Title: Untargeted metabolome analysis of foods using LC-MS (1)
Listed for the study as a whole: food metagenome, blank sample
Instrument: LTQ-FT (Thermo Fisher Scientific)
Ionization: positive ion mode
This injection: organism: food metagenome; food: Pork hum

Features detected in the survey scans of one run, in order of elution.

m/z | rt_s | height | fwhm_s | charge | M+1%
658.933 | 2318 | 8.7e4 | 16 | - | -
674.675 | 2318 | 8.0e4 | 9 | - | -
780.094 | 2318 | 7.9e4 | 5 | - | -
698.038 | 2318 | 6.2e4 | 10 | 3 | 70
655.162 | 2318 | 5.3e4 | 14 | - | -
780.427 | 2318 | 5.3e4 | 12 | - | -
655.834 | 2318 | 5.2e4 | 10 | - | -
922.304 | 2318 | 5.2e4 | 12 | - | -
768.086 | 2320 | 1.5e5 | 17 | 3 | 161
658.790 | 2320 | 1.3e5 | 12 | - | -
921.904 | 2320 | 1.2e5 | 12 | - | -
658.332 | 2320 | 1.1e5 | 10 | - | -
1033.269 | 2320 | 1.0e5 | 12 | - | -
985.746 | 2320 | 9.5e4 | 12 | - | -
1033.018 | 2320 | 9.3e4 | 10 | 2 | 106
809.609 | 2320 | 8.0e4 | 14 | - | -
922.104 | 2320 | 7.5e4 | 16 | - | -
655.666 | 2320 | 7.2e4 | 9 | 3 | 71
809.206 | 2320 | 6.7e4 | 14 | - | -
659.076 | 2320 | 5.7e4 | 12 | - | -
809.408 | 2320 | 5.6e4 | 10 | - | -
512.609 | 2320 | 5.5e4 | 9 | 3 | 95
985.998 | 2322 | 1.8e5 | 12 | 2 | 100
768.587 | 2322 | 1.6e5 | 14 | - | -
986.750 | 2322 | 1.1e5 | 10 | - | -
792.397 | 2322 | 6.6e4 | 10 | - | -
576.442 | 2322 | 5.8e4 | 12 | - | -
579.351 | 2324 | 9.1e4 | 28 | 1 | 30
791.596 | 2324 | 8.4e4 | 9 | - | -
789.167 | 2324 | 8.1e4 | 10 | - | -
659.999 | 2324 | 6.5e4 | 10 | 3 | 68
932.503 | 2324 | 5.1e4 | 7 | - | -
794.600 | 2325 | 1.9e5 | 10 | - | -
643.367 | 2325 | 1.4e5 | 15 | 1 | 31
791.998 | 2325 | 1.1e5 | 9 | - | -
662.666 | 2325 | 9.4e4 | 12 | - | -
791.797 | 2325 | 8.9e4 | 14 | - | -
854.750 | 2325 | 8.6e4 | 10 | - | -
767.919 | 2325 | 7.5e4 | 17 | - | -
792.198 | 2325 | 6.0e4 | 17 | - | -
902.891 | 2327 | 1.5e5 | 12 | 2 | 90
662.502 | 2327 | 1.3e5 | 12 | - | -
794.399 | 2327 | 1.1e5 | 9 | - | -
489.899 | 2327 | 9.9e4 | 10 | 3 | 67
805.662 | 2327 | 5.1e4 | 10 | - | -
662.166 | 2327 | 5.1e4 | 14 | 3 | 163
795.201 | 2329 | 1.3e5 | 12 | - | -
692.863 | 2329 | 7.7e4 | 14 | 2 | 48
662.334 | 2331 | 1.1e5 | 12 | 2 | 53
521.262 | 2331 | 6.6e4 | 10 | - | -
597.967 | 2332 | 1.7e5 | 12 | - | -
784.430 | 2332 | 9.6e4 | 10 | 2 | 62
587.320 | 2332 | 7.8e4 | 13 | 3 | 76
422.743 | 2332 | 6.7e4 | 10 | - | -
707.370 | 2332 | 5.9e4 | 12 | - | -
852.582 | 2334 | 1.2e5 | 10 | - | -
598.301 | 2334 | 8.5e4 | 10 | - | -
852.867 | 2334 | 8.4e4 | 12 | - | -
785.548 | 2334 | 7.9e4 | 13 | - | -
995.012 | 2334 | 7.8e4 | 13 | - | -
994.508 | 2334 | 7.2e4 | 13 | 3 | 143
909.335 | 2334 | 6.8e4 | 18 | - | -
995.342 | 2334 | 5.4e4 | 15 | - | -
1046.002 | 2336 | 1.3e5 | 10 | 2 | 96
600.570 | 2336 | 1.1e5 | 10 | - | -
595.660 | 2336 | 9.2e4 | 10 | - | -
721.891 | 2336 | 8.9e4 | 10 | 2 | 45
600.319 | 2336 | 8.9e4 | 12 | 2 | 65
840.433 | 2336 | 7.6e4 | 17 | - | -
795.792 | 2336 | 7.3e4 | 17 | - | -
565.055 | 2336 | 7.1e4 | 8 | - | -
690.515 | 2336 | 6.2e4 | 24 | - | -
793.405 | 2336 | 6.1e4 | 7 | - | -
799.296 | 2336 | 6.0e4 | 20 | - | -
916.462 | 2336 | 5.7e4 | 12 | - | -
785.253 | 2336 | 5.4e4 | 12 | - | -
781.853 | 2336 | 5.2e4 | 12 | 2 | 77
909.478 | 2336 | 5.1e4 | 17 | - | -
923.673 | 2336 | 5.1e4 | 12 | - | -
853.009 | 2337 | 8.8e4 | 13 | - | -
736.613 | 2337 | 8.2e4 | 10 | - | -
799.048 | 2337 | 7.2e4 | 12 | - | -
925.642 | 2337 | 6.4e4 | 13 | - | -
736.362 | 2337 | 6.3e4 | 15 | 2 | 99
853.047 | 2337 | 5.7e4 | 10 | 3 | 146
710.693 | 2339 | 1.3e5 | 10 | 3 | 69
916.306 | 2339 | 1.0e5 | 13 | - | -
372.716 | 2339 | 9.7e4 | 8 | - | -
785.118 | 2339 | 9.7e4 | 12 | - | -
913.337 | 2339 | 9.2e4 | 15 | - | -
785.406 | 2339 | 8.6e4 | 10 | - | -
846.430 | 2339 | 7.0e4 | 12 | - | -
909.191 | 2339 | 6.7e4 | 18 | - | -
994.676 | 2339 | 6.2e4 | 17 | - | -
785.691 | 2339 | 5.8e4 | 10 | - | -
840.288 | 2339 | 5.7e4 | 15 | - | -
619.339 | 2339 | 5.6e4 | 8 | 3 | 82
853.153 | 2339 | 5.4e4 | 17 | - | -
909.049 | 2339 | 5.1e4 | 15 | - | -
915.971 | 2340 | 1.2e5 | 13 | - | -
523.677 | 2340 | 9.4e4 | 10 | - | -
980.506 | 2340 | 9.2e4 | 12 | - | -
915.806 | 2340 | 9.0e4 | 10 | 3 | 116
846.828 | 2340 | 5.3e4 | 13 | - | -
586.309 | 2342 | 1.8e5 | 12 | - | -
637.652 | 2342 | 1.0e5 | 12 | 3 | 87
743.381 | 2342 | 8.9e4 | 12 | - | -
757.165 | 2342 | 8.5e4 | 17 | 2 | 93
710.596 | 2342 | 7.3e4 | 17 | - | -
980.003 | 2342 | 6.8e4 | 12 | 3 | 100
798.921 | 2342 | 5.3e4 | 13 | 2 | 83
743.179 | 2344 | 1.2e5 | 14 | - | -
523.476 | 2344 | 1.0e5 | 10 | - | -
913.196 | 2344 | 7.2e4 | 19 | - | -
726.379 | 2344 | 6.7e4 | 12 | 2 | 63
743.580 | 2344 | 6.4e4 | 12 | - | -
913.053 | 2344 | 5.7e4 | 19 | - | -
742.778 | 2344 | 5.5e4 | 12 | 1 | 57
757.417 | 2346 | 9.6e4 | 10 | - | -
611.722 | 2346 | 5.5e4 | 9 | - | -
726.128 | 2346 | 5.1e4 | 9 | 2 | 90
742.978 | 2347 | 1.2e5 | 12 | - | -
743.374 | 2347 | 9.2e4 | 17 | - | -
618.090 | 2347 | 9.1e4 | 10 | - | -
815.453 | 2347 | 8.8e4 | 12 | 2 | 59
477.668 | 2347 | 8.0e4 | 10 | - | -
769.387 | 2347 | 6.4e4 | 10 | - | -
819.916 | 2347 | 6.3e4 | 10 | 2 | 93
988.776 | 2347 | 5.2e4 | 20 | - | -
558.295 | 2347 | 5.1e4 | 10 | - | -
617.337 | 2349 | 1.9e5 | 10 | 2 | 105
611.726 | 2349 | 9.2e4 | 5 | - | -
764.406 | 2349 | 7.3e4 | 19 | 2 | 49
487.269 | 2349 | 6.9e4 | 16 | 3 | 56
618.329 | 2349 | 6.8e4 | 16 | - | -
477.267 | 2349 | 6.4e4 | 10 | - | -
989.058 | 2349 | 6.1e4 | 19 | - | -
764.153 | 2349 | 5.9e4 | 12 | 2 | 112
611.525 | 2349 | 5.5e4 | 12 | - | -
1058.002 | 2349 | 5.3e4 | 12 | 2 | 131
540.535 | 2351 | 1.5e5 | 10 | - | -
596.566 | 2351 | 9.4e4 | 10 | - | -
477.467 | 2351 | 9.0e4 | 12 | - | -
830.036 | 2351 | 8.0e4 | 12 | - | -
839.092 | 2351 | 7.2e4 | 9 | - | -
602.315 | 2351 | 6.6e4 | 12 | - | -
540.285 | 2353 | 1.4e5 | 10 | 2 | 67
829.836 | 2353 | 1.3e5 | 9 | - | -
720.045 | 2353 | 7.9e4 | 10 | 3 | 118
691.697 | 2353 | 7.6e4 | 12 | - | -
829.636 | 2353 | 7.6e4 | 12 | - | -
804.103 | 2353 | 5.2e4 | 16 | 3 | 154
705.670 | 2353 | 5.1e4 | 16 | 3 | 153
618.079 | 2353 | 5.0e4 | 10 | 2 | 107
611.926 | 2354 | 5.2e4 | 19 | - | -
544.291 | 2356 | 1.6e5 | 12 | 2 | 50
1154.039 | 2356 | 7.6e4 | 12 | 2 | 140
576.317 | 2356 | 7.1e4 | 12 | - | -
576.569 | 2356 | 6.9e4 | 10 | - | -
691.528 | 2356 | 6.8e4 | 12 | 3 | 99
671.602 | 2358 | 2.0e5 | 13 | 2 | 58
537.684 | 2358 | 1.4e5 | 17 | - | -
799.103 | 2358 | 1.3e5 | 10 | 3 | 162
537.483 | 2358 | 9.0e4 | 10 | - | -
537.884 | 2358 | 8.3e4 | 13 | - | -
545.971 | 2358 | 7.2e4 | 8 | 3 | 61
671.853 | 2360 | 1.9e5 | 13 | 2 | 53
769.693 | 2360 | 6.1e4 | 10 | 3 | 137
380.182 | 2360 | 6.0e4 | 12 | - | -
538.084 | 2360 | 5.5e4 | 15 | - | -
713.623 | 2361 | 6.4e4 | 13 | 2 | 113
508.521 | 2361 | 6.1e4 | 12 | - | -
842.428 | 2361 | 6.0e4 | 10 | 2 | 77
597.977 | 2363 | 1.3e5 | 13 | 3 | 90
699.618 | 2363 | 1.1e5 | 8 | 2 | 49
651.850 | 2363 | 7.9e4 | 13 | - | -
652.103 | 2363 | 7.3e4 | 12 | - | -
1013.787 | 2363 | 6.7e4 | 23 | - | -
508.270 | 2363 | 5.7e4 | 12 | 2 | 83
699.369 | 2363 | 5.7e4 | 12 | 2 | 134
685.631 | 2363 | 5.0e4 | 8 | - | -
736.145 | 2364 | 8.5e4 | 12 | - | -
577.986 | 2364 | 6.9e4 | 12 | - | -
713.875 | 2364 | 6.7e4 | 15 | 2 | 71
684.025 | 2364 | 6.2e4 | 14 | - | -
568.309 | 2366 | 1.5e5 | 12 | - | -
568.059 | 2366 | 1.2e5 | 12 | 2 | 73
996.029 | 2366 | 9.4e4 | 14 | - | -
735.895 | 2366 | 7.8e4 | 13 | 2 | 45
720.320 | 2366 | 7.0e4 | 10 | - | -
972.768 | 2366 | 6.9e4 | 16 | - | -
682.362 | 2368 | 1.2e5 | 12 | - | -
995.778 | 2368 | 9.6e4 | 14 | 2 | 87
597.067 | 2368 | 9.2e4 | 12 | 2 | 57
597.318 | 2368 | 8.7e4 | 12 | - | -
589.118 | 2368 | 8.6e4 | 12 | - | -
588.918 | 2368 | 7.0e4 | 17 | - | -
1013.538 | 2368 | 6.7e4 | 14 | 2 | 71
837.474 | 2369 | 7.5e4 | 21 | 1 | 44
1144.231 | 2369 | 7.3e4 | 11 | 3 | 146
